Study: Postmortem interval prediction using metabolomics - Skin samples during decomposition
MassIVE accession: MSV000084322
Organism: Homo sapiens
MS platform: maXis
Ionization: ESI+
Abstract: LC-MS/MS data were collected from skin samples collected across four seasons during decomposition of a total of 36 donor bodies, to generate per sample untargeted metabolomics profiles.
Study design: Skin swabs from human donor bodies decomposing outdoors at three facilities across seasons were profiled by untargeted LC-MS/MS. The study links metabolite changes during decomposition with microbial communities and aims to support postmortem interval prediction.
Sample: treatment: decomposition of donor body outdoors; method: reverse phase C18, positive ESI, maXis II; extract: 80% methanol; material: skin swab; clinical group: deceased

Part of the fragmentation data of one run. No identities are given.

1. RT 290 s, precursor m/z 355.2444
strong (>30%): 353.2318 355.2426
medium (5-30%): 123.0838 149.1333 167.0871 184.1370 193.1131 223.1462 227.0544 227.1022 256.1169 295.1552 321.2178 335.1949 337.1914 338.1931 339.1811 341.2670

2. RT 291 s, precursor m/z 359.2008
strong (>30%): 163.0707 341.1963
medium (5-30%): 105.0336 153.0936 164.0831 178.0375 189.0660 189.1146 190.1159 275.1132 282.1555 285.0989 293.2128 295.1212 342.2065 342.2529 343.1689 357.1920

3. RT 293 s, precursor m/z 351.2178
strong (>30%): 89.0567 95.0875 97.1015 153.0824 168.0921 182.0775 187.1098 221.1276 243.1070 259.2121 267.9161 270.0790 282.0970 316.1856 333.2155 333.2981 334.2017 349.1987

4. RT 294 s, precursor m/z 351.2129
strong (>30%): 351.2087
medium (5-30%): 138.9871 146.0724 172.0750 179.0586 180.1436 181.0558 219.1734 233.1192 247.0981 263.0792 279.2216 295.1690 312.1687 333.1653 342.7327 349.1732 349.2281

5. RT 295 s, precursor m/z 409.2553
strong (>30%): 409.2542
medium (5-30%): 171.1426 172.1261 172.1497 189.1125 269.1429 351.1551 369.1631 407.3327
weak (<5%): 207.0868 264.1525 321.2146 329.1226 371.2988 375.2990 390.2605 394.2866 407.1848

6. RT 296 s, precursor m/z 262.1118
strong (>30%): 93.0744 95.0852 121.1041 123.1072 149.1227 159.1158 163.1071 205.1647 226.1316 232.1398 262.1091
medium (5-30%): 89.9434 143.1097 151.1102 199.1877 219.1742 243.1648 259.0373

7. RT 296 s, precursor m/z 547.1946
strong (>30%): 233.0753 337.1045
medium (5-30%): 183.1032 213.0782 213.1104 233.0445 241.1404 261.1111 267.1703 276.1497 307.1823 337.2159 338.0131 339.0679 529.3368 545.2523 545.3015 545.3572

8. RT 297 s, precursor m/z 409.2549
strong (>30%): 409.2571
medium (5-30%): 105.0370 125.0967 145.1271 168.1154 170.1173 185.1125 209.1330 225.1061 230.1005 231.2256 237.1694 269.1241 281.1450 309.2073 311.1570 366.2315 375.3138

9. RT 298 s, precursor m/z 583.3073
strong (>30%): 583.3017
medium (5-30%): 137.0632 169.0842 172.0862 177.1107 180.1857 211.0902 213.1123 227.1022 227.1232 234.1661 245.1434 261.1824 267.1570 337.1000 516.3461 564.2894 581.3170

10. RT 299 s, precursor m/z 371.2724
strong (>30%): 353.2424 371.2741
medium (5-30%): 109.0982 135.1136 183.1351 197.0253 201.1495 211.1430 245.1310 245.2264 263.2375 277.2243 289.2281 332.3319 351.2550 356.0712 369.2170 369.2579

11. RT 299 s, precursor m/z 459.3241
strong (>30%): 459.3266
medium (5-30%): 109.0699 161.0704 180.9943 191.0853 211.1794 225.1503 227.1288 276.9857 289.1438 302.1005 361.2166 397.3096 399.2695 425.3067 430.7227 439.2960 457.2958

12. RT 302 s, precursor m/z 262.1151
strong (>30%): 117.0712 161.0908 163.0724 174.0406 175.1453 189.1609 204.8018 213.0716 221.0407 222.0255 228.1671

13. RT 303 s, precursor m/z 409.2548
strong (>30%): 409.2564
medium (5-30%): 135.1136 141.0913 155.0165 192.0929 217.2011 234.1585 240.1591 276.2181 291.1918 295.1165 327.1930 336.2386 339.2316 373.2221 387.1690 391.2141 391.3051

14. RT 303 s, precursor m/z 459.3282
strong (>30%): 459.3275
medium (5-30%): 149.0645 157.1205 189.1086 202.1192 213.1134 229.0848 231.1221 243.1390 279.1168 281.1294 285.1864 318.2547 323.2312 347.2676 413.2310 457.3036 457.3244

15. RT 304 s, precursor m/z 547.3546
strong (>30%): 337.1053
medium (5-30%): 184.0710 189.1030 199.1358 233.0733 305.1320 335.1966 335.2271 338.0980 346.3392 359.2159 370.2404 373.2226 387.2286 529.3284 530.3517 545.2702 545.3278

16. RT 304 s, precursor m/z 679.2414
strong (>30%): 337.1032 365.1363
medium (5-30%): 335.2246 338.1069 339.1031 351.2218 363.1858 365.1985 366.1416 677.3688 677.4379
weak (<5%): 193.0577 336.2223 349.1973 353.2133 367.1768 367.2550 677.2775

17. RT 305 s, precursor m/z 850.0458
strong (>30%): 807.9958 850.0483
medium (5-30%): 181.0458 299.9178 319.9314 349.2096 359.1702 369.9305 397.2298 399.1025 431.9456 523.3359 655.9745 661.2706 675.9730 676.9892 808.9529 848.4611

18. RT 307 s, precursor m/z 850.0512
strong (>30%): 807.9988 850.0471
medium (5-30%): 192.1308 197.1369 236.9552 295.2234 313.2943 369.1211 389.1990 398.1902 432.9493 502.2497 537.2621 539.2942 563.9858 675.9894 808.9799 847.4658

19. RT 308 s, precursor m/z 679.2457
strong (>30%): 337.0990 365.1342
medium (5-30%): 335.2166 338.1093 366.1371 367.2078
weak (<5%): 133.1084 249.1176 335.1864 338.0590 366.2181 367.1098 486.3403 659.4509

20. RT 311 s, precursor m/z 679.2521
strong (>30%): 337.0992 365.1347
medium (5-30%): 338.1140 339.1169 365.0467 365.1897 366.1347 367.1389 367.2023
weak (<5%): 197.0817 198.1171 263.1495 335.1999 336.2258 351.2202 367.2402 438.2028 677.3915

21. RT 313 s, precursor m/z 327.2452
strong (>30%): 265.2169 293.2161 309.2393 311.2086 325.2155
medium (5-30%): 93.0697 95.0765 97.0959 107.0854 131.0876 172.1653 193.1214 195.0800 225.2282 248.2069 271.0934 301.0735 310.2166

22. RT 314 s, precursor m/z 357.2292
strong (>30%): 163.0797 179.0701 323.2258 355.2547
medium (5-30%): 95.0856 99.0120 125.0972 133.1081 189.1121 191.1493 213.1077 223.0577 291.0723 300.0481 319.2212 331.1636 341.2016 355.2886

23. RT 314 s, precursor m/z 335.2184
strong (>30%): 335.2173
medium (5-30%): 89.0235 91.0540 149.0571 156.0975 189.1404 196.9825 237.1793 256.0896 261.0985 267.0516 280.2299 291.1548 291.2098 318.2088 332.1972 333.1885 333.2073

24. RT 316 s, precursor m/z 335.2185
strong (>30%): 335.2177
weak (<5%): 81.0704 107.0847 145.1237 149.0329 165.0556 173.1115 179.1026 217.1521 221.0906 238.1478 254.0793 275.1902 294.2601 295.2444 301.2083 302.7584 319.2137

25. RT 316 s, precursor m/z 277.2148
strong (>30%): 105.0316 106.0637 111.0794 121.1040 122.0712 123.1048 145.0817 161.1307 163.0357 173.1101 174.1312 175.1336 181.1269 193.1249 209.1505 215.0079 231.1725 259.1836

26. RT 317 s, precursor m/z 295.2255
strong (>30%): 277.2160 279.2290 295.2228
medium (5-30%): 99.0826 127.1116 149.1338 163.1125 165.1258 175.1424 179.1427 189.1133 233.2276 241.1900 243.2103 249.2190 261.2232 278.2152 293.2050

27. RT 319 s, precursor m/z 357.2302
strong (>30%): 163.0775 179.0691 355.2699 357.2311
medium (5-30%): 105.0308 155.1410 165.1153 167.0884 179.0952 205.0682 214.0256 239.1045 243.0940 250.2699 287.1243 339.2220 339.2553 340.2857

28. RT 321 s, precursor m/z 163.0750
strong (>30%): 105.0319 163.0780
weak (<5%): 140.0217

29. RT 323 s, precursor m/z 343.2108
strong (>30%): 105.0368 163.0744 164.0820
medium (5-30%): 95.0867 99.0462 109.1034 141.1233 151.1004 155.0909 189.1185 227.1298 228.1223 265.1796 297.2168 307.2421 325.2072 326.2057 341.2613

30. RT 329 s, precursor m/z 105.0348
strong (>30%): 105.0359
medium (5-30%): 103.2124

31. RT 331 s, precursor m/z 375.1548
strong (>30%): 149.0584
medium (5-30%): 105.0404 141.0950 149.0236 150.0651 189.1235 204.1347 242.1911 269.1225 279.2127 289.1973 297.2243 299.2578 318.2274 324.1835 354.1500 371.2167 373.1997

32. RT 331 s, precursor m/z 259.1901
strong (>30%): 129.0919 175.1482 184.1019 189.0965 198.1068 257.2130 257.2522 259.1867
medium (5-30%): 231.2077

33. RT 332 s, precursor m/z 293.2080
strong (>30%): 83.9386 95.0851 141.0943 150.0615 161.1225 167.1021 185.0596 191.1467 193.1095 215.1207 223.1335 248.1624 249.1862 274.0553 276.1127 276.2107 277.2097 291.1658

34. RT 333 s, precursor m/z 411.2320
strong (>30%): 411.2332
medium (5-30%): 123.0587 125.0868 177.0723 183.1253 184.0697 297.2224 376.2035
weak (<5%): 144.0878 198.1476 226.2112 248.2268 255.1646 268.1974 279.2053 338.2380 391.3302 393.2561

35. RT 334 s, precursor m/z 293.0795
strong (>30%): 293.0785
medium (5-30%): 109.1044 149.0563 149.1355 161.1212 165.1267 179.1420 189.1081 190.1610 205.0454 224.1487 247.2098 261.1522 264.0568 275.0899 275.2009 277.2237 291.1732

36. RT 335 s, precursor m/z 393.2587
strong (>30%): 83.0898 97.0676 123.0395 131.0541 132.0587 137.0414 147.0462 167.0616 195.1260 238.1446 322.2133 347.1895 353.1860 370.0235 373.2158 375.3298 387.0800 391.2374

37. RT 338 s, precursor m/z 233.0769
strong (>30%): 233.0757
medium (5-30%): 198.0067
weak (<5%): 151.0975

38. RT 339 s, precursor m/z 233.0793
strong (>30%): 233.0816
medium (5-30%): 97.0960 160.9966 187.1152

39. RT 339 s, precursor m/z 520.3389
strong (>30%): 184.0742 520.3325
medium (5-30%): 97.0977 105.0392 106.0379 149.0602 205.0809 248.1645 249.1516 258.1178 418.2607 456.1616 468.3123 481.3139 501.3603 502.3287 517.2834 518.2854

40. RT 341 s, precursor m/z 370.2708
strong (>30%): 179.1413 277.2131 351.2524 352.2556
medium (5-30%): 97.1037 161.1356 180.1199 181.1333 208.1399 218.1111 237.1571 257.2497 259.2039 276.2010 291.1541 351.1840 368.2179 368.2863

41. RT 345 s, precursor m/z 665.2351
strong (>30%): 337.1018 351.1195
medium (5-30%): 338.1095 352.1218
weak (<5%): 351.0264 353.1265

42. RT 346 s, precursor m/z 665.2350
strong (>30%): 337.1022 351.1194
medium (5-30%): 338.1046 352.1238
weak (<5%): 353.1240 663.4357

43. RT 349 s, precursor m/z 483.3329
strong (>30%): 139.0771 149.0623 215.1249 233.1483 339.2848 340.2401 340.2782 342.2316 356.2236 447.3116 465.2477 481.2842
medium (5-30%): 133.0996 189.1135 279.2180 312.2316 357.2487 384.2111

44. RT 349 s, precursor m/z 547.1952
strong (>30%): 255.2320 337.1037
medium (5-30%): 111.0828 167.1063 193.1584 211.0354 219.1506 233.0766 237.2166 259.0217 293.1880 304.1762 335.2191 338.0365 338.0845 425.2786 545.3118 545.3589

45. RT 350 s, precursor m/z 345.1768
strong (>30%): 345.1764
medium (5-30%): 105.0344 163.0751 289.1038
weak (<5%): 162.1193 164.0842 193.1590 215.0535 233.0525 248.1271 251.2388 267.2126 281.1762 307.1839 307.2646 309.1900 327.2993 331.1978

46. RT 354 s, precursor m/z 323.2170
strong (>30%): 156.9937 213.0530 269.1186
medium (5-30%): 93.0683 129.0957 138.9663 154.0780 169.1222 179.0895 197.0848 206.1565 211.0710 213.0006 263.1172 263.1655 270.1221 277.2618 321.2323

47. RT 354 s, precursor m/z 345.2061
strong (>30%): 163.0765
medium (5-30%): 105.0272 109.1037 125.0438 135.1072 164.0603 164.0754 165.1142 183.1230 185.0833 185.1371 185.1656 200.0928 207.0903 226.1739 284.2296 291.1112 328.1643

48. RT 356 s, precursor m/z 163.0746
strong (>30%): 105.0335 163.0723
medium (5-30%): 93.0512 103.0570

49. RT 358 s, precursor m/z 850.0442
strong (>30%): 808.0093
medium (5-30%): 199.1371 229.9237 245.9406 247.1302 285.0859 299.9215 319.9361 321.2322 340.9284 360.3202 481.1884 505.2969 675.9561 676.0181 807.7392 809.0129 848.4931

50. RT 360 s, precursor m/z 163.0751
strong (>30%): 105.0368 163.0734
weak (<5%): 93.0755

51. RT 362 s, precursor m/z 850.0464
strong (>30%): 807.9356 808.0090
medium (5-30%): 221.1371 227.9310 245.9429 359.9482 428.7024 471.9454 479.1965 543.9711 563.9547 675.9540 677.0002 693.9839 807.8437 808.9633 809.0098 850.0445

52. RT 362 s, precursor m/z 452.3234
strong (>30%): 105.0701 129.0163 141.1007 155.0739 163.1260 185.1271 217.1142 244.9754 255.1587 273.1647 278.2181 317.1941 331.1511 335.2218 391.2442 432.2648 435.2992 450.3260

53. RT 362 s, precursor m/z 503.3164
strong (>30%): 342.3048 501.2905 501.3541
medium (5-30%): 86.0637 149.0598 227.1373 241.1386 288.0047 289.1239 295.2931 297.3604 319.0203 321.2421 342.2500 361.2396 453.3350 486.3151 496.2740

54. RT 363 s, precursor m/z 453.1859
strong (>30%): 453.1862
medium (5-30%): 97.0266 97.0837 107.0879 139.0670 143.1164 169.1043 170.1286 185.1114 213.1120 215.0296 245.2080 289.1859 289.2132 436.3030 450.2895 451.2440 451.3398

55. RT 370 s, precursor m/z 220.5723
strong (>30%): 105.0316 163.0737 164.0854
medium (5-30%): 94.9531 137.1376 160.9913 161.0853 163.0251 165.1630 178.9830 197.0134 198.0176 204.1711 211.9597 215.0257 217.0630

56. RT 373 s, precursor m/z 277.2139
strong (>30%): 277.2123
medium (5-30%): 81.0726 93.0731 119.0871 135.0830 151.0845 151.1100 153.0942 159.1061 161.1323 177.1326 178.1621 188.1476 205.1384 207.1418 215.1754 218.1110 247.1069

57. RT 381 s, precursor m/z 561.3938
strong (>30%): 561.3961
medium (5-30%): 133.0876 227.1306 371.2416 397.2172 398.2213 415.2303 541.3426
weak (<5%): 89.0636 163.0743 171.0993 177.1118 189.1122 267.1545 372.2319 416.2283 542.3185 559.3253

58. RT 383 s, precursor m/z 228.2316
strong (>30%): 228.2301
medium (5-30%): 102.0947 116.1022 143.9533 151.1174 167.0716 170.1254 181.0826 209.1523

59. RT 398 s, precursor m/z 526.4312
strong (>30%): 509.3987 526.4241
medium (5-30%): 133.0868 177.1097 327.2062 465.3795 466.3797 510.3985
weak (<5%): 113.1320 221.1390 227.1307 265.1692 271.2676 283.1666 466.3515 507.3221 507.3779 511.4173

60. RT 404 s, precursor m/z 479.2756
strong (>30%): 219.0081 349.1459 465.3781 479.2742
medium (5-30%): 103.0400 133.0873 136.9979 191.0091 193.0636 200.9932 237.0061 239.1384 275.0656 283.1664 293.0753 297.1545 405.2033 423.2128
